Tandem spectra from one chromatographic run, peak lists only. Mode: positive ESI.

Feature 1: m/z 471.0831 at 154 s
Very strong (50-100%):
201.0071; 219.0177; 327.0388
Medium (4-15%):
182.9966; 175.0274
Weak (0-4%):
395.1434; 373.0140

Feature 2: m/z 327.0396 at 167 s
Very strong (50-100%):
201.0071; 219.0177
Strong (15-50%):
175.0284
Medium (4-15%):
193.0393; 182.9972; 327.0385; 219.0387

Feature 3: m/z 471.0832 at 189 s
Very strong (50-100%):
201.0071; 327.0385; 219.0176
Medium (4-15%):
182.9982
Weak (0-4%):
327.0002

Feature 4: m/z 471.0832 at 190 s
Very strong (50-100%):
201.0070; 327.0386; 219.0178
Medium (4-15%):
182.9973
Weak (0-4%):
219.0383

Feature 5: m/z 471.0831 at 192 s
Very strong (50-100%):
201.0072; 219.0178; 327.0385
Medium (4-15%):
182.9979; 175.0292; 309.0273

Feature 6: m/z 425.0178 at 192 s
Very strong (50-100%):
201.0071; 219.0178; 327.0388
Medium (4-15%):
298.9831; 280.9731; 279.8545
Weak (0-4%):
182.9964; 175.0280; 290.7896; 354.7662

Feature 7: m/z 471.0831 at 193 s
Very strong (50-100%):
201.0071; 219.0176; 327.0384
Medium (4-15%):
182.9961; 175.0277

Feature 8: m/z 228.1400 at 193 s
Very strong (50-100%):
211.1077
Strong (15-50%):
141.1023; 169.0972
Medium (4-15%):
210.0958; 182.1010; 70.0661
Weak (0-4%):
113.0350; 85.0404; 71.0692; 113.1077

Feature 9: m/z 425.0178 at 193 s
Very strong (50-100%):
201.0069; 219.0176; 327.0384
Medium (4-15%):
298.9839; 182.9964
Weak (0-4%):
280.9727; 175.0288; 309.0278; 138.0647

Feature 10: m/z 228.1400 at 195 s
Very strong (50-100%):
211.1078
Strong (15-50%):
141.1023; 169.0973
Medium (4-15%):
210.0953; 182.1007; 70.0661; 113.0349
Weak (0-4%):
85.0404; 183.1133

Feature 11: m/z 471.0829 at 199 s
Very strong (50-100%):
201.0070; 327.0385; 219.0176
Medium (4-15%):
182.9961; 309.0284; 175.0285; 193.0386

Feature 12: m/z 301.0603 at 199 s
Very strong (50-100%):
201.0070; 219.0173
Strong (15-50%):
175.0278; 193.0387
Medium (4-15%):
182.9961; 157.0179; 56.9659

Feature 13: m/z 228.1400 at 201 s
Very strong (50-100%):
211.1077
Strong (15-50%):
141.1023; 169.0973
Medium (4-15%):
210.0952; 182.1008; 70.0661; 113.0353; 183.1133
Weak (0-4%):
71.0693

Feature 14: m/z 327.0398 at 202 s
Very strong (50-100%):
201.0070; 219.0175
Strong (15-50%):
175.0279; 193.0383
Medium (4-15%):
182.9955; 327.0409; 157.0181; 56.9661; 199.0082

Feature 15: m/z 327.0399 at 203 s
Very strong (50-100%):
201.0071; 219.0176
Strong (15-50%):
175.0274
Medium (4-15%):
199.0094; 193.0386; 182.9969; 157.0179; 219.0377
Weak (0-4%):
327.0390; 168.8743

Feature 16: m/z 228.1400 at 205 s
Very strong (50-100%):
211.1077
Strong (15-50%):
141.1023; 169.0972
Medium (4-15%):
210.0957; 182.1006; 70.0660; 113.0352
Weak (0-4%):
71.0694; 85.0405; 183.1132

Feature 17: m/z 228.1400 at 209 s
Very strong (50-100%):
211.1077
Strong (15-50%):
141.1022; 169.0971; 210.0953
Medium (4-15%):
182.1009; 70.0661; 71.0693; 183.1125; 113.0350

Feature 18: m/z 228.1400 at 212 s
Very strong (50-100%):
211.1077
Strong (15-50%):
141.1023; 169.0972; 210.0953
Medium (4-15%):
182.1011; 70.0661; 183.1132; 71.0694; 113.0352; 85.0405

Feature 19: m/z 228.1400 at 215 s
Very strong (50-100%):
211.1078
Strong (15-50%):
141.1023; 169.0971; 210.0955; 182.1010
Medium (4-15%):
70.0661; 183.1127; 71.0694
Weak (0-4%):
84.0455; 113.0355

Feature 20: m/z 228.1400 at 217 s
Very strong (50-100%):
211.1077
Strong (15-50%):
141.1023; 169.0971; 210.0953
Medium (4-15%):
182.1008; 70.0660; 183.1128; 71.0692
Weak (0-4%):
72.0818; 84.0456; 113.0352; 85.0407

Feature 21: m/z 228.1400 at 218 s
Very strong (50-100%):
211.1078
Strong (15-50%):
141.1023; 169.0972; 210.0953; 182.1009
Medium (4-15%):
70.0661; 183.1131; 71.0693; 113.0351; 84.0451
Weak (0-4%):
85.0403; 72.0817

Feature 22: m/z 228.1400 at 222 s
Very strong (50-100%):
211.1077
Strong (15-50%):
210.0955; 141.1023; 169.0972; 182.1008; 70.0661
Medium (4-15%):
71.0695
Weak (0-4%):
84.0452; 113.1077; 113.0350

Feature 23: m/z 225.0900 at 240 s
Very strong (50-100%):
136.0759; 165.0548
Strong (15-50%):
182.0813
Medium (4-15%):
123.0443; 179.0815; 147.0439; 119.0494; 57.0709; 71.0867
Weak (0-4%):
181.0065; 179.0355

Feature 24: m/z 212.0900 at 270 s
Very strong (50-100%):
212.0897
Medium (4-15%):
193.9293
Weak (0-4%):
141.1020; 148.0482; 142.1060; 166.0504; 194.0804; 163.1886

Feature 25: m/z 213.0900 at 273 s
Very strong (50-100%):
94.0294
Medium (4-15%):
168.0656; 164.0343; 196.0242
Weak (0-4%):
196.0612

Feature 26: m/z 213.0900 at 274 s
Very strong (50-100%):
94.0294
Strong (15-50%):
168.0656
Medium (4-15%):
196.0240; 164.0342
Weak (0-4%):
196.0598

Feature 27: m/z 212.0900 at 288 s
Very strong (50-100%):
212.0897
Medium (4-15%):
166.0500; 148.0479; 194.0808; 96.0529
Weak (0-4%):
95.0501; 193.9298; 56.9659; 85.1066; 50.0322

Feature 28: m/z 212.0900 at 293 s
Very strong (50-100%):
212.0898
Medium (4-15%):
148.0479; 96.0533; 166.0493; 95.0500; 120.0533
Weak (0-4%):
124.0397; 194.0812; 138.0550; 56.9659

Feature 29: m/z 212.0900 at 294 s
Very strong (50-100%):
212.0895
Medium (4-15%):
148.0478; 166.0494; 95.0498; 96.0534
Weak (0-4%):
194.0817; 194.1531; 193.9296; 120.0524; 139.0585

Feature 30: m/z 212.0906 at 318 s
Very strong (50-100%):
212.0898
Strong (15-50%):
171.1124; 138.0552
Medium (4-15%):
166.0498; 194.0813; 194.1546; 72.0817; 193.9295; 96.0446
Weak (0-4%):
190.8569; 62.9272

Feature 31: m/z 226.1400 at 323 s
Very strong (50-100%):
226.1438
Strong (15-50%):
166.0584; 137.0795; 136.0757; 183.0846; 208.1328
Medium (4-15%):
118.0331; 165.0553; 180.0659; 132.0450; 154.0865; 152.0708; 166.0872
Weak (0-4%):
164.1071; 184.9716; 185.8164; 124.0481; 198.9289; 59.0018; 71.0868; 51.9273

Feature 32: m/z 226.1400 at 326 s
Very strong (50-100%):
226.1439; 137.0793; 166.0581
Strong (15-50%):
136.0755; 208.1334; 118.0327; 183.0849
Medium (4-15%):
180.0659; 124.0478; 165.0551; 180.1005; 132.0449
Weak (0-4%):
148.0474; 208.0974; 164.1075; 180.0851; 123.0439; 154.0862; 69.0343; 112.8791; 145.0469; 71.9498; 55.0552; 80.9929

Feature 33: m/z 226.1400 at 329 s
Very strong (50-100%):
226.1434; 137.0792; 166.0583
Strong (15-50%):
136.0759; 183.0846; 208.1335; 118.0326; 165.0547
Medium (4-15%):
132.0448; 124.0478; 180.0851; 180.0655; 166.0868; 123.0446
Weak (0-4%):
164.1077; 208.0611; 180.0999; 154.0867; 148.0478; 202.9746; 120.0530

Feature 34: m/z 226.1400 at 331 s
Very strong (50-100%):
226.1437; 137.0793; 166.0580
Strong (15-50%):
136.0759; 183.0852; 208.1335; 165.0548; 118.0324
Medium (4-15%):
148.0478; 180.0856; 132.0448; 180.0665; 166.0867; 124.0477; 208.0601
Weak (0-4%):
120.0534; 123.0447; 182.0821; 164.1077; 119.0489; 149.0023; 57.0710

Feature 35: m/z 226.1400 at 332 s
Very strong (50-100%):
137.0792; 166.0582; 226.1436
Strong (15-50%):
136.0758; 183.0847; 165.0547
Medium (4-15%):
208.1331; 124.0477; 148.0475; 118.0329; 132.0453; 123.0448; 180.0857; 180.0664; 166.0872; 120.0533
Weak (0-4%):
164.1077; 182.0825

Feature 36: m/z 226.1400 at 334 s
Very strong (50-100%):
137.0794; 166.0581; 226.1437
Strong (15-50%):
136.0759; 183.0846; 165.0545
Medium (4-15%):
208.1327; 180.0847; 148.0472; 124.0479; 132.0449; 120.0531; 118.0327; 123.0439
Weak (0-4%):
180.0659

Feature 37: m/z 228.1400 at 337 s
Very strong (50-100%):
211.1077; 141.1022
Strong (15-50%):
169.0972
Medium (4-15%):
210.0588; 163.9405; 181.9514

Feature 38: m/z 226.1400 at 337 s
Very strong (50-100%):
137.0793; 166.0581; 226.1438
Strong (15-50%):
136.0759; 183.0845; 208.1334; 165.0546
Medium (4-15%):
124.0478; 132.0447; 180.0846; 180.0660; 148.0477; 120.0532; 123.0443
Weak (0-4%):
182.0815

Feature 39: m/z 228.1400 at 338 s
Very strong (50-100%):
211.1077; 141.1022
Strong (15-50%):
169.0975
Medium (4-15%):
181.9518

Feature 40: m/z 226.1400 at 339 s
Very strong (50-100%):
226.1438; 137.0793; 166.0582
Strong (15-50%):
183.0850; 136.0757; 208.1333
Medium (4-15%):
180.0652; 132.0445; 165.0543
Weak (0-4%):
166.0870; 148.0479; 120.0527; 124.0477; 180.0852; 164.1071; 119.0490; 152.0705

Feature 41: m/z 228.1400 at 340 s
Very strong (50-100%):
211.1078; 141.1023
Strong (15-50%):
169.0975
Medium (4-15%):
181.9511; 163.9406

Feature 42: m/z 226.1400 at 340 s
Very strong (50-100%):
226.1438
Strong (15-50%):
137.0793; 166.0582; 208.1331
Medium (4-15%):
136.0760; 132.0447; 183.0848; 180.0650; 164.1070
Weak (0-4%):
165.0551; 148.0478; 154.0865; 123.0443; 208.0605; 162.0667; 166.0870; 124.0476; 152.0703; 78.8902; 57.0710; 71.0864

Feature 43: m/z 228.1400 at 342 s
Very strong (50-100%):
211.1079; 141.1022
Strong (15-50%):
169.0974
Medium (4-15%):
163.9411; 181.9516

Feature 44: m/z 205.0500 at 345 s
Very strong (50-100%):
181.9508; 163.9406; 146.9613
Strong (15-50%):
205.0478; 128.9509; 114.9719
Medium (4-15%):
55.9354; 123.9454; 135.9451; 153.9568; 105.9355; 151.0238; 158.9611; 71.9305

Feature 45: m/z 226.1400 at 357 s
Very strong (50-100%):
226.1437
Strong (15-50%):
208.1331
Medium (4-15%):
136.0759; 180.0657; 164.1068; 209.0292
Weak (0-4%):
166.0866; 154.0860; 138.0817; 208.0591; 152.0705; 134.0599; 208.0972; 162.0553; 180.1025; 138.0544; 57.0705; 118.0649; 60.9187; 74.9213

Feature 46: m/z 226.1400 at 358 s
Very strong (50-100%):
226.1436
Strong (15-50%):
208.1329
Medium (4-15%):
180.0656; 136.0758; 164.1074; 138.0821; 154.0865; 166.0866
Weak (0-4%):
137.0791; 152.0708; 209.0295; 167.0592; 208.0598; 134.0604; 190.1230; 208.0967; 148.0764; 88.9016; 82.0656; 114.9510; 143.0100; 53.9783

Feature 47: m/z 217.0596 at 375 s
Very strong (50-100%):
144.0809
Medium (4-15%):
217.0585; 74.0245

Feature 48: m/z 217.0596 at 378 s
Very strong (50-100%):
144.0809
Strong (15-50%):
217.0585
Weak (0-4%):
74.0246

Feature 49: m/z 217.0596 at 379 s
Very strong (50-100%):
144.0809
Strong (15-50%):
217.0587

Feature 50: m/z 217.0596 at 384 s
Very strong (50-100%):
144.0809
Strong (15-50%):
217.0587
Weak (0-4%):
74.0246

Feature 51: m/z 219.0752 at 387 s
Very strong (50-100%):
219.0743
Strong (15-50%):
172.9526
Medium (4-15%):
190.9633
Weak (0-4%):
120.9522; 61.0107

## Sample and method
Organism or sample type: Streptomyces coelicolor
Mass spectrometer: Diones UltiMate 3000
Preparation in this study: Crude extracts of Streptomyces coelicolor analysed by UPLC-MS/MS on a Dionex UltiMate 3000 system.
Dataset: Streptomyces data August 2019
Keywords: Streptomyces
Repository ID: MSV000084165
